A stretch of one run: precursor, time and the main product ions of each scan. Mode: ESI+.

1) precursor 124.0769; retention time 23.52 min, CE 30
50.9218/14|70.0879/13|83.0564/24|83.0608/100|92.1149/15

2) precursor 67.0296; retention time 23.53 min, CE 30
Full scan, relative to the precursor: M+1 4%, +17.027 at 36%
67.0297/100|67.0547/1

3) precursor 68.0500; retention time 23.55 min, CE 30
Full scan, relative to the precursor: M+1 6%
67.0297/1|68.0267/11|68.0330/44|68.0501/100

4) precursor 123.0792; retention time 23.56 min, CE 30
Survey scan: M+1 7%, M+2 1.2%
82.0530/100|123.0791/3

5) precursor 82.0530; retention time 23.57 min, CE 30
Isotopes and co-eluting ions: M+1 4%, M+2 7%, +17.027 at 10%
54.0344/48|55.0378/100|60.9736/11|64.0113/11|67.0297/15|67.0419/11|70.8860/11|82.0529/75

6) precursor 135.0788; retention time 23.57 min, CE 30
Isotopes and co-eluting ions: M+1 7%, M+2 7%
68.0374/5|84.0323/8|93.0451/100|94.0529/97|108.0433/5|108.0683/3|135.0791/63

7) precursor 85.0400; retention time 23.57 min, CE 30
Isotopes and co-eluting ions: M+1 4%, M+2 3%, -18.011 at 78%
57.0341/2|57.0453/1|57.0534/2|57.0705/1|67.0548/1|68.0248/1|85.0401/100

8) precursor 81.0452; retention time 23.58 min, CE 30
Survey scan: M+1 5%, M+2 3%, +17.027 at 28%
54.0345/100|79.0547/4|81.0452/36

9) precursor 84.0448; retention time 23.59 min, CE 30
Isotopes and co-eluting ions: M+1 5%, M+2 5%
56.0502/31|84.0449/100

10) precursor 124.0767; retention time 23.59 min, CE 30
56.9934/10|62.0219/10|82.0531/28|83.0565/22|83.0609/100|118.0337/12

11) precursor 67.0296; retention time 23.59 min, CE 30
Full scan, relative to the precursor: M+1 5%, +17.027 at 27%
67.0297/100|67.0548/1

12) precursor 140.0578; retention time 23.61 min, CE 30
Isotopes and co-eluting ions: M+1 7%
57.0453/3|58.0294/87|69.9929/9|81.0214/49|98.0715/3|99.0317/8|99.0555/27|122.0475/9|140.0578/100

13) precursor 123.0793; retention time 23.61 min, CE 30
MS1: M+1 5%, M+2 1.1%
82.0530/100

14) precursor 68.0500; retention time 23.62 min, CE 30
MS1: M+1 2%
67.0297/1|68.0267/10|68.0330/42|68.0501/100

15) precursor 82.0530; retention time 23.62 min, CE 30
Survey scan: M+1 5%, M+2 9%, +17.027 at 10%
51.9032/11|54.0344/47|55.0378/92|60.0692/9|67.0296/26|82.0529/100

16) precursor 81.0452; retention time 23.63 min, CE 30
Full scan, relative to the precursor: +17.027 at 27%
54.0345/100|79.0547/4|81.0452/37

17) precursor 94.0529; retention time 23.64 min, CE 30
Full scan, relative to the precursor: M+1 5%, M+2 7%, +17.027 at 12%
52.0188/61|53.0267/78|54.0345/20|66.0343/5|67.0422/36|68.0374/3|70.0293/14|83.0244/4|84.0323/16|94.0529/100

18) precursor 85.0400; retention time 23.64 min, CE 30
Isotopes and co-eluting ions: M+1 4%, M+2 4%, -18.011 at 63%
57.0342/2|57.0535/2|57.0705/1|67.0548/1|68.0249/1|85.0401/100

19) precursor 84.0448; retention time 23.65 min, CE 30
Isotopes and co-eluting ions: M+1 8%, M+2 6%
56.0501/29|84.0449/100

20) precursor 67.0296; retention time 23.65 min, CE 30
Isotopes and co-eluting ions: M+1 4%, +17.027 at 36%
67.0297/100|67.0547/1

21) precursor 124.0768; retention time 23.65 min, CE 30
56.9891/12|83.0563/28|83.0609/100|94.9983/13|105.0172/14|105.9608/12

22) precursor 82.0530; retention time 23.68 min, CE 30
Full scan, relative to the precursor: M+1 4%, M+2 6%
52.0283/13|54.0345/66|55.0315/17|55.0378/82|59.9784/13|65.9717/11|66.0826/11|67.0296/11|82.0530/100

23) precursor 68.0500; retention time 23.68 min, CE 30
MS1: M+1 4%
67.0296/1|68.0267/10|68.0330/47|68.0501/100

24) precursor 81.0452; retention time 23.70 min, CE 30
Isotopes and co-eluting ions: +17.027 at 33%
54.0345/100|79.0547/3|81.0452/36

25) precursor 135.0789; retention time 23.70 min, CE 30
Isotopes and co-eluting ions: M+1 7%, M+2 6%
84.0323/9|93.0451/100|94.0529/89|107.0857/3|108.0433/5|135.0791/65

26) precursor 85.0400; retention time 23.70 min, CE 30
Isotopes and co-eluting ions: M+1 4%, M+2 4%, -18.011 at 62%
56.0501/1|57.0341/1|57.0453/1|57.0535/2|67.0548/1|68.0249/1|85.0401/100

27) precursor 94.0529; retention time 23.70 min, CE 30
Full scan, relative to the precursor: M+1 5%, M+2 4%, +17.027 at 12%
52.0188/55|53.0267/70|54.0345/14|66.0344/3|67.0422/29|68.0374/2|70.0293/12|83.0244/3|84.0323/12|94.0529/100

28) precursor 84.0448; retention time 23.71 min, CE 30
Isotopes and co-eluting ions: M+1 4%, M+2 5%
53.0028/1|56.0501/31|84.0449/100

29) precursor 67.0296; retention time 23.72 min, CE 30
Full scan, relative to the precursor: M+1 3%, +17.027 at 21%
67.0297/100|67.0547/1|67.0648/1

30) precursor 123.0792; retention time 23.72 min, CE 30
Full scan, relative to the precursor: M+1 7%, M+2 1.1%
82.0530/100|123.0793/3

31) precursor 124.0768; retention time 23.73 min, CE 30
52.9854/20|64.9644/21|72.0976/20|82.0531/33|83.0564/30|83.0609/100|121.1236/26

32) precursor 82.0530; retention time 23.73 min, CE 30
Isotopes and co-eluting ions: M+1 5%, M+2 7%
54.0345/40|55.0185/12|55.0378/79|67.0296/22|68.9419/11|82.0531/100

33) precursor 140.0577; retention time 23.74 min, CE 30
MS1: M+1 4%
57.0453/3|58.0294/78|69.9929/9|81.0214/46|98.0716/4|99.0318/9|99.0556/20|122.0474/6|140.0579/100

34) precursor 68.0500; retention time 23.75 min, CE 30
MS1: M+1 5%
67.0296/1|68.0267/10|68.0330/46|68.0501/100

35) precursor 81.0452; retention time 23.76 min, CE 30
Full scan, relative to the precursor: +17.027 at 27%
54.0345/100|79.0547/4|81.0452/40

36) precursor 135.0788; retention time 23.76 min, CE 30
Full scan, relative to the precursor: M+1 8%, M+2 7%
68.0374/3|83.0244/3|84.0322/11|93.0451/100|94.0529/94|107.0857/4|108.0431/6|135.0791/67

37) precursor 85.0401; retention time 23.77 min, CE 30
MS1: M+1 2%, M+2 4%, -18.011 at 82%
56.0501/1|57.0342/2|57.0536/1|57.0706/1|67.0549/1|68.0249/1|85.0402/100

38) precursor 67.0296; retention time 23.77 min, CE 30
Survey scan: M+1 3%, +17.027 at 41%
67.0297/100|67.0548/1

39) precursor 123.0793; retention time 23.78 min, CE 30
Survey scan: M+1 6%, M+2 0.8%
82.0530/100

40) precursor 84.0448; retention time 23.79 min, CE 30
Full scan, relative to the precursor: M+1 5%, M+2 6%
56.0502/32|84.0449/100

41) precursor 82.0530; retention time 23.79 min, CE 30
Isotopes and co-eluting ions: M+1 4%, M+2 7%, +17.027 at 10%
54.0345/31|55.0184/18|55.0378/63|67.0297/21|82.0531/100

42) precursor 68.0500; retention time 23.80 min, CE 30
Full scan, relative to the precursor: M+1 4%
67.0296/1|68.0267/10|68.0330/47|68.0501/100

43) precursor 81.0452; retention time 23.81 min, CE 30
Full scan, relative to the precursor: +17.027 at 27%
54.0345/100|79.0547/5|81.0452/38

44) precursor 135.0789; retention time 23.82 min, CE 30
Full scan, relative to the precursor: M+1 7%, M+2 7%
68.0375/6|84.0322/10|93.0451/100|94.0529/95|107.0858/4|108.0432/8|135.0791/70

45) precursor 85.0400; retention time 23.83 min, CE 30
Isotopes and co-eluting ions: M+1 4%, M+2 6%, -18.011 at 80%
56.0501/1|57.0341/2|57.0454/1|57.0535/2|67.0548/1|68.0250/1|85.0401/100

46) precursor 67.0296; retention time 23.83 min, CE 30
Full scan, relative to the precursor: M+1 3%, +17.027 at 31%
67.0297/100|67.0548/1

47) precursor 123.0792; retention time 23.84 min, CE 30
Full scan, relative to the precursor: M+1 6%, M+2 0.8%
82.0530/100

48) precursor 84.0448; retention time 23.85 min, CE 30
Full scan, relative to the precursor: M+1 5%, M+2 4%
53.0029/1|56.0501/29|84.0449/100

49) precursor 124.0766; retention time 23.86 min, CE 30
51.9496/14|82.0530/21|83.0564/28|83.0609/100|84.9620/11

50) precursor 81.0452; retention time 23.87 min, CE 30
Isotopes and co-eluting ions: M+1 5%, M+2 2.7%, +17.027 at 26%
54.0345/100|79.0547/4|81.0452/34

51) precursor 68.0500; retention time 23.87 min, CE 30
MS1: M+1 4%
67.0296/1|68.0266/13|68.0330/51|68.0501/100

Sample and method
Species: Mus musculus
MS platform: Thermo Q Exactive HF-X Orbitrap
This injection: genotype: wild type; method: HILIC positive mode; treatment: fed (control); extract: acetonitrile/methanol/water 4/4/2; material: Liver; chromatography: HILIC; Merck ZIC-HILIC (2.1x100 mm, 3.5 μm)
Study: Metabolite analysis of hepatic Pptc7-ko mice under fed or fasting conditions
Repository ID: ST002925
